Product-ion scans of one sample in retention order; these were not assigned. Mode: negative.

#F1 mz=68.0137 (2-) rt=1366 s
50.003 539
65.998 26
68.014 999

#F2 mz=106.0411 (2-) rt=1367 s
64.019 88
65.014 114
106.041 999

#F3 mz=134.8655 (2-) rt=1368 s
134.865 999
135.045 12
135.051 10

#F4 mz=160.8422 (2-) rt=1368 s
160.842 999
160.893 17
160.914 8
161.093 9

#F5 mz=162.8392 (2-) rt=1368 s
119.050 8
162.839 999

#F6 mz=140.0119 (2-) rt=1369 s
78.959 999
140.012 76

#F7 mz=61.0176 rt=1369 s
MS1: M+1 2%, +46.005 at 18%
60.988 7
61.018 999

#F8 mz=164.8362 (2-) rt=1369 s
59.013 6
93.035 7
121.030 17
164.836 999

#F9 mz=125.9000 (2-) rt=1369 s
125.900 999

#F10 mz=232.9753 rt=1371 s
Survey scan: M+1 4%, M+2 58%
59.013 999
188.986 62

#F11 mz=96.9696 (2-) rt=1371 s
78.959 999
96.970 227

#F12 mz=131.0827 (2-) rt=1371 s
59.013 6
83.061 23
85.066 9
87.045 67
113.024 5
113.072 10
131.083 999

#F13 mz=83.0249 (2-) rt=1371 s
65.014 62
65.235 5
65.998 13
68.001 63
72.619 5
79.038 5
80.494 7
81.034 13
83.025 999
97.689 7

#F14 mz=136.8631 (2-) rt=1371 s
59.013 14
78.959 17
92.977 14
93.034 15
110.036 5
136.863 999

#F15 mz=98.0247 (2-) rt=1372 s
59.650 16
61.324 14
73.357 15
79.989 14
84.829 14
86.768 14
87.426 15
98.025 999
101.895 14
101.924 16

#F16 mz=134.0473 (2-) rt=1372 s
65.998 15
91.030 33
107.025 66
107.036 97
134.047 999

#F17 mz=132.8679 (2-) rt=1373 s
71.013 8
115.004 17
132.868 999

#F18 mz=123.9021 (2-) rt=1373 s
82.041 9
123.902 999

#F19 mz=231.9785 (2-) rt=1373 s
59.013 999
187.989 88

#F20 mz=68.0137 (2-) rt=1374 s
50.003 551
65.998 25
68.014 999

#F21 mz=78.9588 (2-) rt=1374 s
78.959 999

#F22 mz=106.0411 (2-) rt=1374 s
64.019 76
65.014 94
103.057 5
106.041 999

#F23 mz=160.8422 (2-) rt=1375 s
160.842 999
160.893 12
160.914 9
161.093 6

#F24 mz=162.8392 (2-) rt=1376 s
119.050 8
162.839 999

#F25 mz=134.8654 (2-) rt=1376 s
134.865 999
135.045 8
135.051 6

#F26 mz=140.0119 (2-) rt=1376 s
78.959 999
140.012 97

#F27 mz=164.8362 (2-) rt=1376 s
93.034 14
121.029 6
164.836 999

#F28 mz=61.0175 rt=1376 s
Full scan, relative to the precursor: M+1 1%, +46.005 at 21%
60.988 9
61.018 999

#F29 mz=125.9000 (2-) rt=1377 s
125.900 999

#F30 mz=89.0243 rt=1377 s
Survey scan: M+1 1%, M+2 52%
57.275 19
57.831 21
58.459 18
58.861 17
59.013 212
68.494 21
75.427 21
85.791 20
89.024 999

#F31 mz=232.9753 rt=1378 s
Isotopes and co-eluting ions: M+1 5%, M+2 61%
59.013 999
188.986 61

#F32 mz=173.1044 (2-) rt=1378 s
131.083 999
154.948 72
156.078 42
173.104 75

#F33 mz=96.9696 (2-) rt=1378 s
78.959 999
96.970 226

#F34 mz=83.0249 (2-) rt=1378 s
52.230 7
63.464 7
64.111 6
65.014 78
65.998 17
68.001 57
80.282 6
81.034 12
83.025 999
94.376 8

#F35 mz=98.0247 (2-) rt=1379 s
66.777 8
70.029 10
79.963 15
80.014 20
82.000 10
90.113 9
91.633 13
98.025 999
112.678 8
114.776 10

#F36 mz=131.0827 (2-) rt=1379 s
59.013 18
75.841 8
82.011 7
84.763 8
85.066 11
87.045 64
92.592 8
93.934 9
98.182 8
131.083 999

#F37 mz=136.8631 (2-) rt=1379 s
59.013 7
66.034 6
67.030 7
78.959 15
92.977 9
93.035 13
94.981 6
96.009 7
119.025 9
136.863 999

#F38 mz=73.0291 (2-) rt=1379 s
50.781 9
56.066 10
68.820 9
69.306 10
73.029 999
80.103 10
81.635 11

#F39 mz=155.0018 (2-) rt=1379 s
51.182 57
59.013 69
73.029 72
78.959 405
84.045 72
96.970 999
113.061 57
121.841 58
136.918 200
137.036 69

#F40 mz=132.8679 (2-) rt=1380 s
71.013 7
115.004 11
132.868 999

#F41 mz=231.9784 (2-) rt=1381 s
59.013 999
187.989 72

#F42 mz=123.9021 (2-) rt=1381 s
82.030 10
82.041 11
123.902 999

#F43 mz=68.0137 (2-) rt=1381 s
50.003 529
65.998 24
68.014 999

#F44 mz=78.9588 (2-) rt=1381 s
78.959 999
79.030 5

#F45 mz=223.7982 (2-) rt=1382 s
123.902 999
125.900 830
223.798 328

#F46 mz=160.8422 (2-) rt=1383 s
160.842 999
160.893 11

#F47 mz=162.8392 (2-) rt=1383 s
119.050 6
162.839 999

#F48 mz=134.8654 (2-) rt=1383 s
134.865 999
135.020 6
135.045 14
135.050 6

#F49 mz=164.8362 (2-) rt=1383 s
164.836 999
164.896 31

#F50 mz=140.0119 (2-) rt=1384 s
78.959 999
140.012 84

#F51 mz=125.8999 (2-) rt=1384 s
65.998 11
83.025 10
125.900 999

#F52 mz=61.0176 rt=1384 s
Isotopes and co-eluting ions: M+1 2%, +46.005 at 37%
60.988 11
61.018 999

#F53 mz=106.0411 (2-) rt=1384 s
64.019 79
65.014 116
65.998 8
91.633 5
106.041 999
109.794 5
114.975 5
119.504 6
120.767 5

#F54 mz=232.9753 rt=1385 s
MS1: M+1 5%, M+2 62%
59.013 999
188.986 70

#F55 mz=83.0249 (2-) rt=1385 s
65.014 101
65.998 32
68.001 66
83.025 999

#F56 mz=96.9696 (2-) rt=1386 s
78.959 999
96.970 236

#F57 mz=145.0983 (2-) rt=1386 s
83.050 7
97.077 12
101.061 22
118.041 18
145.098 999

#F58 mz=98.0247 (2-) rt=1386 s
51.476 8
62.172 8
68.100 9
70.029 16
75.068 10
75.790 10
77.936 9
80.014 11
98.025 999
101.001 9

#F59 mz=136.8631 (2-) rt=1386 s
59.013 6
66.034 7
67.030 6
78.959 23
92.977 6
93.034 19
94.981 7
96.009 7
119.025 18
136.863 999

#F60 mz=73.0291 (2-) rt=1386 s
61.269 11
64.627 12
68.684 10
73.029 999
74.769 13
77.710 16
79.144 12
80.007 15
81.014 12
81.298 12

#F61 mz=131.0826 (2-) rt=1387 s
54.057 14
72.639 16
85.066 14
87.045 113
89.035 14
94.370 15
98.156 13
121.641 13
129.432 13
131.083 999

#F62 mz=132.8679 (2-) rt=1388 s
59.013 5
63.598 5
115.004 17
132.868 999

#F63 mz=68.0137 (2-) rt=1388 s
50.003 519
65.998 23
68.014 999

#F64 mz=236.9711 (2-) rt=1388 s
59.013 999
133.968 88
177.958 61

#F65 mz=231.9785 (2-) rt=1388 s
59.013 999
187.989 87

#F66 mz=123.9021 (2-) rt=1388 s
82.041 7
123.902 999

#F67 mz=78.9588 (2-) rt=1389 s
62.964 6
78.959 999

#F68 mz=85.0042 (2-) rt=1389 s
57.993 105
59.934 21
62.842 19
71.023 27
71.316 23
85.004 999
95.490 24

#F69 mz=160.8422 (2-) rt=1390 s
160.842 999
160.893 10
160.914 8

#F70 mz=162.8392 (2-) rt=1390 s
162.839 999
162.893 21

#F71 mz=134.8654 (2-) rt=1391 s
134.865 999
134.895 6
135.020 5
135.031 6
135.045 16
135.051 7

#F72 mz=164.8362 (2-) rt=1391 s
93.034 11
164.836 999

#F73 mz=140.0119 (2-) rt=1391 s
78.959 999
140.012 100

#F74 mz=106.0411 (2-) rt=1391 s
64.019 82
65.014 122
71.050 6
79.418 7
80.074 6
91.633 8
94.806 7
103.759 6
106.041 999
109.663 7

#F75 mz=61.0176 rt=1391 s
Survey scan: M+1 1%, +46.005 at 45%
60.988 16
60.993 8
61.018 999

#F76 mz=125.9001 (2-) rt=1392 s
65.998 7
83.025 13
125.900 999

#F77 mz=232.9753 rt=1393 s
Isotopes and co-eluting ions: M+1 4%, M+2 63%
59.013 999
188.986 70

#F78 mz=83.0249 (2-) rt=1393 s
65.014 101
65.998 26
68.001 75
81.034 6
83.025 999

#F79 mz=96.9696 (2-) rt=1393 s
78.959 999
96.970 222

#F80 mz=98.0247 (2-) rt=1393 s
55.924 8
70.029 11
79.963 8
80.014 15
81.851 8
91.634 10
92.566 7
96.146 8
98.025 999
110.880 8

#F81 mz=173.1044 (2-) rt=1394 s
131.083 999
154.948 219
173.104 80

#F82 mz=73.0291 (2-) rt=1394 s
53.527 12
62.761 12
67.499 11
69.547 11
73.029 999
75.208 10
80.448 10

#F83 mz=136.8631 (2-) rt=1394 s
59.013 6
66.034 6
67.030 17
78.959 19
92.977 7
93.034 18
96.009 19
109.041 7
119.025 7
136.863 999

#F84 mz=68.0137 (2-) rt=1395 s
50.003 479
65.998 33
68.014 999

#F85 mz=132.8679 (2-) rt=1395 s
71.013 5
115.004 13
132.868 999

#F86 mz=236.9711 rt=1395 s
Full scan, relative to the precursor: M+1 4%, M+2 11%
59.013 999
133.968 92
177.958 76

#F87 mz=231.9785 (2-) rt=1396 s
59.013 999
187.989 77

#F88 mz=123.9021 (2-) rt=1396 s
74.135 5
82.041 9
123.902 999

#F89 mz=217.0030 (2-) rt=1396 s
59.013 999
174.993 426
217.003 76

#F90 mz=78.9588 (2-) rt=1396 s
78.959 999

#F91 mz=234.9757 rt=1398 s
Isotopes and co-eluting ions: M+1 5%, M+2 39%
59.013 999
131.973 82
175.963 60

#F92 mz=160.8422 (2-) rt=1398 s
160.842 999
160.893 15
160.914 7

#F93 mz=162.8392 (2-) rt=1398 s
162.839 999
162.893 18

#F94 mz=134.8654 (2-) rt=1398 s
61.681 5
134.865 999

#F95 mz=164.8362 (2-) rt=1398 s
93.035 6
164.836 999

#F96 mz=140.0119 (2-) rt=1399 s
78.959 999
140.012 74

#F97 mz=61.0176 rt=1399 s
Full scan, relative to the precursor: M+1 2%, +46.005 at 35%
60.988 20
60.993 6
61.018 999

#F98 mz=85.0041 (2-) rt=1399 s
51.189 12
51.590 13
56.992 13
57.993 86
57.994 13
58.360 13
79.811 13
83.025 15
85.004 999
96.182 16

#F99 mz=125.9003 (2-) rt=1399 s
65.998 6
83.025 6
98.025 6
125.900 999

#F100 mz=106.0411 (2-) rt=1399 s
64.019 97
65.014 114
65.345 7
65.998 12
73.709 8
79.030 10
85.174 8
102.703 8
106.041 999

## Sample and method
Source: Mus musculus
Acquired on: Thermo Exactive Plus Orbitrap
Genotype: wild type
Time: 9 h
Treatment: cystine starvation plus LPS
Method: HILIC, negative mode
Material: bone marrow-derived macrophages
Sample: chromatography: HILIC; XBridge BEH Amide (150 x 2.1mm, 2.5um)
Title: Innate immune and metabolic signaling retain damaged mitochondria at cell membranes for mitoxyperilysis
